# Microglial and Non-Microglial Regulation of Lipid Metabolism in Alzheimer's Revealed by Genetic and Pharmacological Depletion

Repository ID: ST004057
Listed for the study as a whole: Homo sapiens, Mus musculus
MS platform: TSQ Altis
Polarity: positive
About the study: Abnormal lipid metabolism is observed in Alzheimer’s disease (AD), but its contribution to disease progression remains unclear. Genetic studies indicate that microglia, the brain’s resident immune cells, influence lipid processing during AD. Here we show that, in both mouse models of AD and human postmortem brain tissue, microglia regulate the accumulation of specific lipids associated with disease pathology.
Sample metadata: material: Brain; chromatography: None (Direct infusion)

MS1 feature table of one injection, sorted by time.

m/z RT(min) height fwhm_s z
598.0 0.03 3.3e5 4 -
625.3 0.03 2.8e5 13 -
624.5 0.06 3.2e5 11 -
659.7 0.08 3.0e5 6 -
629.7 0.11 3.3e5 5 -
550.5 0.12 1.6e6 26 -
579.6 0.15 3.1e5 11 -
963.5 0.17 3.5e5 5 -
962.5 0.17 3.2e5 30 -
535.0 0.18 5.2e5 5 -
558.8 0.19 5.6e5 8 -
869.6 0.20 3.7e5 30 -
598.8 0.20 3.2e5 17 -
640.3 0.22 2.8e5 6 -
561.3 0.23 3.5e5 16 -
803.5 0.23 7.0e5 30 -
595.4 0.25 2.9e5 14 -
586.3 0.26 4.1e5 2 -
577.6 0.26 3.8e5 8 -
613.5 0.26 2.8e5 5 -
638.8 0.28 2.8e5 10 -
643.5 0.29 3.2e5 15 -
595.0 0.29 3.1e5 7 -
533.5 0.30 3.1e5 5 -
596.6 0.30 3.1e5 7 -
553.0 0.31 3.6e5 21 -
827.3 0.31 3.0e5 6 -
639.6 0.31 2.8e5 9 -
631.7 0.32 4.1e5 5 -
591.1 0.32 3.4e5 8 -
597.0 0.33 2.8e5 8 -
600.3 0.33 3.8e5 28 -
516.7 0.34 4.6e5 5 -
511.7 0.34 2.8e5 10 -
635.6 0.35 2.8e5 2 -
615.7 0.35 2.8e5 2 -
870.4 0.36 4.1e5 4 -
599.6 0.36 3.3e5 8 -
505.0 0.36 3.1e5 4 -
578.3 0.36 2.8e5 9 -
727.6 0.37 3.6e5 13 -
532.6 0.37 2.9e5 6 -
536.3 0.38 3.4e5 13 -
531.8 0.38 3.1e5 3 -
594.2 0.38 2.9e5 9 -
515.7 0.38 4.3e5 4 -
576.8 0.38 3.7e5 8 -
821.5 0.39 5.4e5 25 -
597.4 0.39 3.6e5 15 -
582.7 0.40 3.5e5 4 -
544.2 0.41 5.5e5 40 -
599.1 0.41 3.9e5 14 -
577.4 0.43 4.4e5 4 -
624.1 0.43 2.8e5 4 -
898.0 0.44 3.2e5 5 -
613.9 0.45 3.3e5 5 -
684.8 0.45 3.0e5 27 -
889.4 0.45 2.9e5 16 -
608.8 0.45 2.8e5 5 -
583.1 0.46 5.4e5 18 -
961.4 0.46 3.1e5 27 -
513.8 0.46 3.0e5 13 -
578.5 0.46 2.9e5 15 -
596.6 0.46 2.8e5 4 -
726.9 0.46 2.8e5 5 -
638.4 0.47 2.9e5 19 -
592.1 0.47 2.9e5 23 -
558.9 0.48 4.0e5 3 -
526.7 0.48 2.9e5 4 -
684.4 0.48 2.9e5 8 -
594.0 0.49 2.8e5 13 -
557.6 0.50 4.7e5 6 -
668.8 0.50 3.1e5 4 -
554.4 0.51 3.9e5 25 -
603.0 0.51 3.5e5 6 -
536.3 0.52 3.1e5 14 -
592.9 0.53 3.9e5 7 -
573.9 0.54 3.8e5 11 -
877.5 0.54 3.6e5 4 -
641.4 0.54 3.0e5 16 -
534.8 0.54 2.9e5 11 -
666.4 0.54 2.9e5 22 -
575.4 0.54 5.8e5 17 1
658.7 0.54 3.0e5 2 -
716.4 0.55 3.0e5 13 -
637.3 0.56 3.1e5 11 -
577.6 0.56 3.0e5 4 -
618.0 0.56 2.9e5 3 -
642.7 0.56 2.9e5 12 -
894.2 0.56 2.8e5 3 -
687.1 0.57 5.0e5 4 -
599.1 0.57 3.7e5 9 -
646.9 0.57 3.0e5 6 -
910.6 0.57 2.8e5 6 -
513.8 0.59 4.0e5 7 -
658.3 0.59 3.4e5 16 -
560.4 0.59 3.3e5 7 -
580.9 0.59 3.0e5 12 -
557.0 0.59 4.1e5 13 -
554.2 0.59 3.1e5 3 -
